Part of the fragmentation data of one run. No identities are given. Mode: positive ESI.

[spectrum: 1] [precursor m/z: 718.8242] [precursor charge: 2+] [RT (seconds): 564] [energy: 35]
Ion m/z;norm. int.
127.0868;26
143.0816;25
169.0974;39
171.0768;56
244.1295;100
414.1989;60
448.1984;27
511.2519;79
628.2678;55
654.7947;91
655.2965;58
681.3202;50
756.3250;35
798.3375;34
//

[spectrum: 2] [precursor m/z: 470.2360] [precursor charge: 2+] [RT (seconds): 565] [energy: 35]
Ion m/z;norm. int.
70.0659;100
86.0607;27
90.0556;26
147.0766;47
169.0974;18
171.0767;33
197.1036;38
214.1304;17
361.6830;31
397.2015;17
427.2419;30
455.2365;34
597.3110;21
625.3060;51
//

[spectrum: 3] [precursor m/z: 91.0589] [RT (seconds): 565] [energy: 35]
Ion m/z;norm. int.
70.0660;20
72.0816;100
73.0478;52
91.0583;43
//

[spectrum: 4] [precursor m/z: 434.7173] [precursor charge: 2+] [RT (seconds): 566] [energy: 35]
Ion m/z;norm. int.
70.0659;100
84.0816;10
86.0608;26
141.1026;11
169.0977;12
171.0767;15
197.1039;16
244.1294;16
361.6836;18
427.2417;15
455.2373;11
597.3115;12
625.3082;26
626.3084;10
//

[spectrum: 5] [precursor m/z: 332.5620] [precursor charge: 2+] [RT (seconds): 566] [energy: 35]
Ion m/z;norm. int.
70.0660;3
97.0290;12
106.0294;3
123.0557;100
124.0591;5
129.1026;3
136.0620;89
137.0650;4
223.0639;3
232.0834;4
348.0707;8
428.0372;7
//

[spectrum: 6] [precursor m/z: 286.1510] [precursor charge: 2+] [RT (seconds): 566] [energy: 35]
Ion m/z;norm. int.
70.0659;29
84.0451;6
112.0874;6
115.0871;6
116.0710;17
127.0869;9
154.0613;13
158.0927;6
175.1192;8
227.1030;14
252.0981;8
269.1246;11
286.1512;100
416.2255;9
//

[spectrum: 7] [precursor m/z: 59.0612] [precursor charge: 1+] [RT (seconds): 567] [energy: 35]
Ion m/z;norm. int.
51.9278;1
56.8942;1
59.0612;100
//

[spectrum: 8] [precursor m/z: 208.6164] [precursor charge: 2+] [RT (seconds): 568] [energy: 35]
Ion m/z;norm. int.
60.0452;100
70.0659;39
87.0447;14
117.0663;29
123.0554;25
127.0865;11
136.5897;25
145.0609;17
158.0927;12
175.1191;81
202.4471;21
272.1714;39
304.8733;29
329.1929;44
//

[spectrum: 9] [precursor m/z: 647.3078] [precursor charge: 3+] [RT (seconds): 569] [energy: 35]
Ion m/z;norm. int.
169.1088;15
171.0768;20
197.1031;12
230.0777;26
329.1926;10
347.1767;14
426.2103;28
441.2925;13
647.3043;100
671.8307;17
672.3299;12
743.3828;10
757.8528;14
1042.4984;13
//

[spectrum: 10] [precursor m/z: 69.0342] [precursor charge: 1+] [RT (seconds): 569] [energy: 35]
Ion m/z;norm. int.
51.3826;2
53.0030;29
53.9983;4
61.3777;2
61.4130;2
61.4360;2
61.4900;2
66.1143;2
66.4617;2
66.4937;2
66.5547;2
66.5980;2
66.6335;2
69.0343;100
//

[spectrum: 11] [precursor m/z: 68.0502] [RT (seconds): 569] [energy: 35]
Ion m/z;norm. int.
51.7646;1
53.0031;13
53.9983;2
59.0287;1
62.0654;2
66.3319;2
66.3649;2
66.4362;2
68.0503;100
//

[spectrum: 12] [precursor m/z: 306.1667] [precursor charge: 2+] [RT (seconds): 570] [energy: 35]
Ion m/z;norm. int.
70.0659;100
84.0451;14
101.0716;19
115.0869;10
127.0869;68
155.0818;31
158.0927;13
175.1191;23
255.1458;11
277.6563;12
312.1671;10
329.1938;37
440.2263;14
457.2521;38
//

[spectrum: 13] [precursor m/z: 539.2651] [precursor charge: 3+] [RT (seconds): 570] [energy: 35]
Ion m/z;norm. int.
143.0818;70
171.0768;88
202.5656;61
244.1664;95
295.6565;81
301.1877;96
304.8766;74
372.2244;81
442.7283;77
501.5872;96
528.3141;83
643.3427;100
704.3474;74
751.3761;62
//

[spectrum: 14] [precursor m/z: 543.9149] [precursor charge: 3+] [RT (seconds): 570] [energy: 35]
Ion m/z;norm. int.
115.0872;42
143.0818;49
145.0610;84
171.0766;100
173.0558;78
255.1454;49
312.1670;44
329.1935;52
460.2343;98
628.3151;66
671.8306;67
729.3412;71
743.3877;77
757.8542;45
//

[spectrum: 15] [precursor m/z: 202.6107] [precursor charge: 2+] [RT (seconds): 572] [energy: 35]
Ion m/z;norm. int.
59.1474;19
71.9790;15
72.3184;15
84.0450;20
84.0815;52
129.1024;100
140.1070;23
156.0657;55
206.4099;16
208.1942;16
209.0923;30
226.1190;26
318.8127;14
357.2098;17
//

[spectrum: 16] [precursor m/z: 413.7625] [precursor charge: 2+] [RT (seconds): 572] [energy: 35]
Ion m/z;norm. int.
70.0659;86
86.0971;100
104.0712;25
120.0812;74
127.0868;24
129.1026;46
156.0770;24
226.1553;52
233.1649;51
244.1660;52
283.6871;23
323.2088;18
469.3148;17
566.3671;44
//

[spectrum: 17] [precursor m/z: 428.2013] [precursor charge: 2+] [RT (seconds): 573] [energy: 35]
Ion m/z;norm. int.
70.0659;86
84.0451;16
90.0556;100
102.0554;22
104.0710;17
127.0870;17
136.0621;47
141.0663;29
159.0766;29
187.0715;23
244.1663;47
278.1481;36
278.6496;19
329.1938;27
//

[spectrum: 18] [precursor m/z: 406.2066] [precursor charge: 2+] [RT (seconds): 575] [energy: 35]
Ion m/z;norm. int.
70.0659;100
84.0813;13
86.0608;22
129.1026;22
155.0817;13
171.0766;19
187.1080;74
197.1039;30
214.1303;16
304.8702;13
322.1769;14
427.2424;30
455.2361;21
625.3061;13
//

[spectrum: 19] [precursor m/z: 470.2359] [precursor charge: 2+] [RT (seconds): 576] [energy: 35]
Ion m/z;norm. int.
70.0659;100
86.0608;24
90.0556;18
147.0767;45
171.0768;28
197.1035;34
214.1300;20
361.6829;32
397.2025;22
427.2420;25
455.2361;31
597.3115;22
625.3068;48
626.3082;18
//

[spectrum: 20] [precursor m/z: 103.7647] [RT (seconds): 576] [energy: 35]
Ion m/z;norm. int.
69.0343;23
86.0607;24
87.0447;100
//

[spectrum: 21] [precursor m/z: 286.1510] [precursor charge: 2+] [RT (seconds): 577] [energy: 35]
Ion m/z;norm. int.
70.0659;22
84.0450;5
112.0874;7
115.0870;6
116.0710;20
127.0869;5
154.0613;11
158.0927;5
175.1192;7
227.1029;15
252.0981;9
269.1247;10
286.1512;100
416.2255;5
//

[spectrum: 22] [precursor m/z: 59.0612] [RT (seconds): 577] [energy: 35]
Ion m/z;norm. int.
58.0660;2
59.0612;100
//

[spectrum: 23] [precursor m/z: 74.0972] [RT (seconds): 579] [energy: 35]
Ion m/z;norm. int.
52.7481;3
52.8689;3
54.7643;3
54.7730;3
56.0503;6
56.8606;3
56.8669;3
59.0182;3
59.0986;3
61.4152;3
65.1363;3
66.5295;3
66.6533;3
74.0972;100
//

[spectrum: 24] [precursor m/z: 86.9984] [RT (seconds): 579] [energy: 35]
Ion m/z;norm. int.
53.0031;2
68.0502;5
69.0343;100
70.0377;4
//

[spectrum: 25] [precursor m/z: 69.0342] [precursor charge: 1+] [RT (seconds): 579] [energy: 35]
Ion m/z;norm. int.
53.0031;23
53.9983;3
54.6534;2
60.3344;2
61.6839;2
61.7453;2
61.7498;2
61.7999;2
64.2574;2
66.8920;2
69.0343;100
//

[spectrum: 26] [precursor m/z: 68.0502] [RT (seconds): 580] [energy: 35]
Ion m/z;norm. int.
53.0031;11
61.2410;1
61.3027;1
61.3653;1
61.3877;1
65.4783;1
66.4780;1
66.5037;1
68.0503;100
//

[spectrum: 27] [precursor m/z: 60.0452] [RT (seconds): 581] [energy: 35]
Ion m/z;norm. int.
51.9951;4
52.9805;4
57.0230;5
60.0452;100
//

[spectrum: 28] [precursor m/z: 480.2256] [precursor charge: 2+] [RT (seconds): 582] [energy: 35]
Ion m/z;norm. int.
70.0659;57
84.0814;30
86.0607;40
101.0714;64
127.0506;28
129.0662;46
129.1025;100
171.0766;36
173.0559;60
186.1240;45
190.0981;31
244.0929;28
299.1715;38
588.3011;60
//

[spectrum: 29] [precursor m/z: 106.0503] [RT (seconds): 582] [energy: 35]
Ion m/z;norm. int.
60.0452;5
69.0343;3
69.0536;2
70.0376;24
71.0386;2
71.0409;2
86.0607;3
87.0448;8
87.0641;27
88.0481;100
89.0489;17
89.0515;6
90.0547;5
//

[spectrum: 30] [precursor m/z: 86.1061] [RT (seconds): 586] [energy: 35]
Ion m/z;norm. int.
53.0031;3
68.0503;6
69.0343;100
//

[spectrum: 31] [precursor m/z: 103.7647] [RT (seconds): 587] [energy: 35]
Ion m/z;norm. int.
68.0503;2
69.0343;23
86.0607;25
87.0447;100
//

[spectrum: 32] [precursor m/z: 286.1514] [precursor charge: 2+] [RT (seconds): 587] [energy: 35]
Ion m/z;norm. int.
70.0659;29
110.0717;13
112.0874;7
115.0869;6
116.0710;18
127.0870;12
154.0614;12
158.0926;7
175.1192;8
227.1027;14
252.0985;7
269.1247;12
286.1513;100
416.2254;10
//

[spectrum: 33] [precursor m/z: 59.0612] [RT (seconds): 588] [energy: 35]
Ion m/z;norm. int.
58.0660;3
59.0353;1
59.0612;100
59.0863;1
//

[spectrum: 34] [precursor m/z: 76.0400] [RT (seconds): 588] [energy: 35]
Ion m/z;norm. int.
51.1822;17
59.1011;17
61.5036;19
76.0401;100
//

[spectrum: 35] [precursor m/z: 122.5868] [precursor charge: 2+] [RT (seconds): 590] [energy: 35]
Ion m/z;norm. int.
61.1872;2
67.0551;3
70.0659;100
71.0692;3
84.0815;77
85.0848;4
130.0865;25
153.1022;4
//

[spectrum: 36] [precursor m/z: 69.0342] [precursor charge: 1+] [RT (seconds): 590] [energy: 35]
Ion m/z;norm. int.
50.9477;2
53.0031;24
53.9983;4
59.0513;2
59.7160;2
61.3748;2
61.3937;2
66.3710;2
69.0343;100
//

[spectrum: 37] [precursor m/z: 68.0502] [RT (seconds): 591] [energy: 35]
Ion m/z;norm. int.
52.5462;2
53.0030;15
53.9984;3
54.5475;2
55.4354;2
58.7846;2
58.8295;2
58.8910;2
61.1001;2
61.1184;2
61.2415;2
66.2424;2
66.3380;2
68.0503;100
//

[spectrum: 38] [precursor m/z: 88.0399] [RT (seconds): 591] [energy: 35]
Ion m/z;norm. int.
52.9108;22
52.9975;28
57.0720;30
57.0738;30
57.0893;27
70.0376;100
//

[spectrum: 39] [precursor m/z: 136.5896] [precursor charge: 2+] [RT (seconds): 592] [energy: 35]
Ion m/z;norm. int.
60.0565;12
70.0659;100
71.0693;4
112.0875;3
116.0711;16
130.0979;8
144.0658;2
158.0929;6
175.1193;33
202.4897;3
//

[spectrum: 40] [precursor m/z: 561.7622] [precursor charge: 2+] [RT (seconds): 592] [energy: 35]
Ion m/z;norm. int.
86.0607;48
127.0869;23
129.1025;24
143.0819;27
171.0767;62
260.1246;94
268.1298;33
329.1571;53
357.1772;92
432.2043;42
499.2264;22
694.3636;26
766.3472;100
767.3502;44
//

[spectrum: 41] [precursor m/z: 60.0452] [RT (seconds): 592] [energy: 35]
Ion m/z;norm. int.
51.9376;1
60.0452;100
//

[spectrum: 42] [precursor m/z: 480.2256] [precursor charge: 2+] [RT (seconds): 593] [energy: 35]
Ion m/z;norm. int.
70.0659;60
84.0816;34
86.0608;34
101.0716;56
129.0662;23
129.1027;100
155.0818;29
171.0769;23
173.0561;40
199.0719;20
294.6541;27
299.1719;46
304.8780;21
588.3000;59
//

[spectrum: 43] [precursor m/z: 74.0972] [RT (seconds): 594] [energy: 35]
Ion m/z;norm. int.
51.0686;2
52.8709;2
52.9081;2
56.0504;3
56.9727;2
58.5715;2
59.1699;3
59.1888;3
59.2242;3
61.4790;2
61.5307;3
61.5326;2
72.4035;2
74.0972;100
//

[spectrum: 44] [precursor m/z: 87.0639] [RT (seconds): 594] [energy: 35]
Ion m/z;norm. int.
53.0031;3
68.0502;5
69.0343;100
70.0376;11
//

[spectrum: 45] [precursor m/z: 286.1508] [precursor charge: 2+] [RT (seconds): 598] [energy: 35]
Ion m/z;norm. int.
70.0659;35
84.0451;6
110.0719;9
112.0874;7
116.0710;17
127.0869;10
154.0613;11
156.0771;7
175.1193;10
227.1030;14
252.0982;10
269.1251;10
286.1513;100
416.2257;8
//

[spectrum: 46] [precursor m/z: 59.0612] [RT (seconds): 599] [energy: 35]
Ion m/z;norm. int.
58.0660;1
59.0612;100
//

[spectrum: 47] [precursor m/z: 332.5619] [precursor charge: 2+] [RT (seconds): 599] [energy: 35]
Ion m/z;norm. int.
70.0660;31
84.0815;29
97.0290;11
123.0557;88
129.1025;34
130.0866;12
136.0621;100
147.1132;23
159.0766;9
175.1193;12
223.0643;10
226.1192;10
244.1331;18
262.1404;10
//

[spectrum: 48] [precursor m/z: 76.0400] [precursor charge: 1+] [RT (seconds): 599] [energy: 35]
Ion m/z;norm. int.
56.8105;7
57.0606;6
61.6266;7
62.8874;7
66.7576;9
66.7926;8
66.8375;9
69.5591;8
69.6520;9
69.6795;8
72.5592;8
76.0401;100
//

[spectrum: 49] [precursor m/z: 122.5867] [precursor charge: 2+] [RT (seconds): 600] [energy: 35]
Ion m/z;norm. int.
52.1032;3
61.5851;2
66.7144;3
66.7792;2
69.4764;3
70.0659;100
71.0695;3
75.7025;3
75.7112;3
75.7785;2
84.0815;80
130.0866;31
145.4750;3
153.1026;2
//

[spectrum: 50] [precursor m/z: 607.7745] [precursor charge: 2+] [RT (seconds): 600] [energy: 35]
Ion m/z;norm. int.
86.0607;26
127.0869;7
155.0818;6
171.0765;5
187.0717;6
189.0873;100
203.1153;5
304.8739;7
657.2957;6
714.3162;8
998.4655;9
1008.4467;5
1026.4607;13
1027.4584;6
//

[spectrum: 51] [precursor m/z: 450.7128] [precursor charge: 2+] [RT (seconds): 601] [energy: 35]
Ion m/z;norm. int.
70.0659;100
84.0451;23
84.0815;23
86.0606;18
86.0972;17
104.0711;22
106.0503;45
127.0869;26
129.1026;26
155.0818;15
159.0765;19
187.0715;19
187.1081;46
244.1301;17
//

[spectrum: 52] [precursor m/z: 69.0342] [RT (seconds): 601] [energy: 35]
Ion m/z;norm. int.
51.9929;3
52.8927;3
52.8941;3
53.0031;26
53.9983;7
54.8561;3
56.9637;3
59.1284;3
61.3962;3
61.4551;3
63.9382;3
66.5147;3
66.5665;3
69.0343;100
//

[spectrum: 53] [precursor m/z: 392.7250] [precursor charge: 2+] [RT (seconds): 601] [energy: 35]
Ion m/z;norm. int.
70.0659;83
84.0451;30
84.0814;19
86.0971;47
102.0555;27
112.0874;17
143.1181;18
149.0237;48
150.0268;26
175.1191;26
328.2037;26
329.1934;25
383.7197;19
392.7245;100
//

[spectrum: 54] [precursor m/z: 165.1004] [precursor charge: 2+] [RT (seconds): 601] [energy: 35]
Ion m/z;norm. int.
60.0565;8
70.0659;82
71.0692;4
112.0873;4
116.0711;12
127.0869;6
130.0978;4
136.5898;41
137.0915;4
158.0927;12
175.1193;100
176.1233;7
272.1718;16
304.8662;4
//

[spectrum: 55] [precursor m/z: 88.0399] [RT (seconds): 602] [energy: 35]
Ion m/z;norm. int.
57.9619;30
63.9971;36
65.0954;31
70.0377;100
74.9862;27
79.1028;27
88.0400;73
//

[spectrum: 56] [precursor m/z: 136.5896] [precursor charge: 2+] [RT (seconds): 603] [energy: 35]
Ion m/z;norm. int.
60.0565;13
70.0659;100
71.0693;4
112.0873;3
116.0711;17
130.0978;7
144.0660;2
158.0927;8
175.1193;31
//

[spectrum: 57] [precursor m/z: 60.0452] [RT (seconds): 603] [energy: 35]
Ion m/z;norm. int.
54.0350;2
60.0453;100
//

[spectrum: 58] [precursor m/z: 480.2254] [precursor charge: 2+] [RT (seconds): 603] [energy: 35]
Ion m/z;norm. int.
70.0658;68
84.0815;31
86.0607;39
101.0715;55
127.0871;33
129.0661;69
129.1026;100
171.0768;25
186.1242;28
187.0719;27
189.0875;39
299.1714;53
574.2834;33
588.3002;28
//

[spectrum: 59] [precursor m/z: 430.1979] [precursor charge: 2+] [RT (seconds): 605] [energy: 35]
Ion m/z;norm. int.
70.0659;100
84.0816;11
86.0607;16
106.0504;9
127.0870;14
129.1026;18
130.0504;11
155.0818;17
171.0767;9
175.1197;9
187.0720;9
187.1078;38
244.1296;9
430.2022;16
//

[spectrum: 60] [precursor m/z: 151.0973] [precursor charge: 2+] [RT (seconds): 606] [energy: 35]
Ion m/z;norm. int.
70.0659;100
71.0693;4
84.0815;44
101.1080;3
122.5868;43
123.0886;5
127.0871;6
129.1025;15
130.0866;46
131.0900;3
147.1130;28
148.1161;2
227.1394;3
244.1666;7
//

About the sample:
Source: Bacteroides fragilis
Mass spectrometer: Thermo Q-Exactive HF
Study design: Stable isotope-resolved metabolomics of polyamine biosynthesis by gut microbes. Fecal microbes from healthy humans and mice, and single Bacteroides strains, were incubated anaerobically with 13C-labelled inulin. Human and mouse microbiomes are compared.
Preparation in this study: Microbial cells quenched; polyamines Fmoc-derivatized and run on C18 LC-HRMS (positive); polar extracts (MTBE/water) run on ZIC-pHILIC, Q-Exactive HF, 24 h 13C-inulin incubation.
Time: 24 h
Material: microbial cells
Strain: ATCC 25285
Method: HILIC-HRMS
Treatment: 13C-labelled inulin tracer
Dataset: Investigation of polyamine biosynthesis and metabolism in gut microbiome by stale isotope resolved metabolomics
